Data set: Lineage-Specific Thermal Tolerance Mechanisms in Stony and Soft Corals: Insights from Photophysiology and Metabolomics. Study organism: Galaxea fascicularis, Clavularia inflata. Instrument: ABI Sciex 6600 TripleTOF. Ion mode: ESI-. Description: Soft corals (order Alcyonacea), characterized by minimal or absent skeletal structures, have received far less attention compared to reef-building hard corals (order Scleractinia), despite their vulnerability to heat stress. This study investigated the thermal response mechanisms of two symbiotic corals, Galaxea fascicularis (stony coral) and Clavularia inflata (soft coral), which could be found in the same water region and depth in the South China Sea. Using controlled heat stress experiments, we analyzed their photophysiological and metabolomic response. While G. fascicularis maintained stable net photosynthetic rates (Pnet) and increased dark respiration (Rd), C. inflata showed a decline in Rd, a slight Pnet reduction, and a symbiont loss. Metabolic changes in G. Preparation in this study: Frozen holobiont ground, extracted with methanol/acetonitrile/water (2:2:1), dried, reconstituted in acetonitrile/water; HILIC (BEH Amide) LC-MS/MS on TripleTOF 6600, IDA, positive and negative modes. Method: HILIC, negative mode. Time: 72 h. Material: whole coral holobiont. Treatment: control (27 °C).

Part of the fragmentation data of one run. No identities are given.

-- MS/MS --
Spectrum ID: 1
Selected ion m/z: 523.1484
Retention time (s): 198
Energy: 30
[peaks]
70.0299[5%] 120.0118[4%] 148.0068[100%] 159.0559[3%]
523.1492[2%]

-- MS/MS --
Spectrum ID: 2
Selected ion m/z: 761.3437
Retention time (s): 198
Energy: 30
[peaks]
303.2387[16%] 327.2217[4%] 327.2420[1%] 397.1387[33%]
415.1476[2%] 701.3892[17%] 761.3436[100%]

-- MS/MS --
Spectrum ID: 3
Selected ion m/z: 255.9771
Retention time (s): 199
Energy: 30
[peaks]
61.9855[100%]

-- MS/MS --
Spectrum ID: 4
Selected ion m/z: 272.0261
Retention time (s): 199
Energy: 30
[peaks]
59.0136[100%] 128.0318[74%]

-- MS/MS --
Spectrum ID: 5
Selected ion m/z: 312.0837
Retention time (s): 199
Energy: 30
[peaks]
59.0131[13%] 111.0151[100%]

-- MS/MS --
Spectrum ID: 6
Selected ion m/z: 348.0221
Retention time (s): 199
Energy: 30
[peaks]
142.0134[41%] 159.9529[57%] 183.9939[100%] 227.9771[51%]

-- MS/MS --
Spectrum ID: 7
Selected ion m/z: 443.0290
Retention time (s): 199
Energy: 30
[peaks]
59.0147[13%] 159.0234[4%] 201.0286[10%] 217.0041[25%]
301.0313[100%] 399.2495[14%]

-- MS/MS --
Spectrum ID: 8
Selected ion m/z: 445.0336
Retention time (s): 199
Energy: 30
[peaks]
161.0124[29%] 301.0327[100%] 385.0127[68%]

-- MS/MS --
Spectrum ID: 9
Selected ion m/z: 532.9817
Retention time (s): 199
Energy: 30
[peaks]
217.0067[100%] 374.9858[49%] 432.9312[71%]

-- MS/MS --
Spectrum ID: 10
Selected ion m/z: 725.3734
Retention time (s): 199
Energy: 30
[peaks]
101.0277[3%] 235.0781[13%] 253.0874[13%] 283.2420[17%]
305.0855[6%] 327.2341[64%] 397.1329[100%] 397.1871[2%]
415.1378[54%]

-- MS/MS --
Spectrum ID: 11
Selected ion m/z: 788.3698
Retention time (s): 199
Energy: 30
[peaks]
61.9885[100%] 329.2352[9%]

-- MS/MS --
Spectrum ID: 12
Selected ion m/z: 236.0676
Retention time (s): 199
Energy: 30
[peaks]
61.9917[100%]
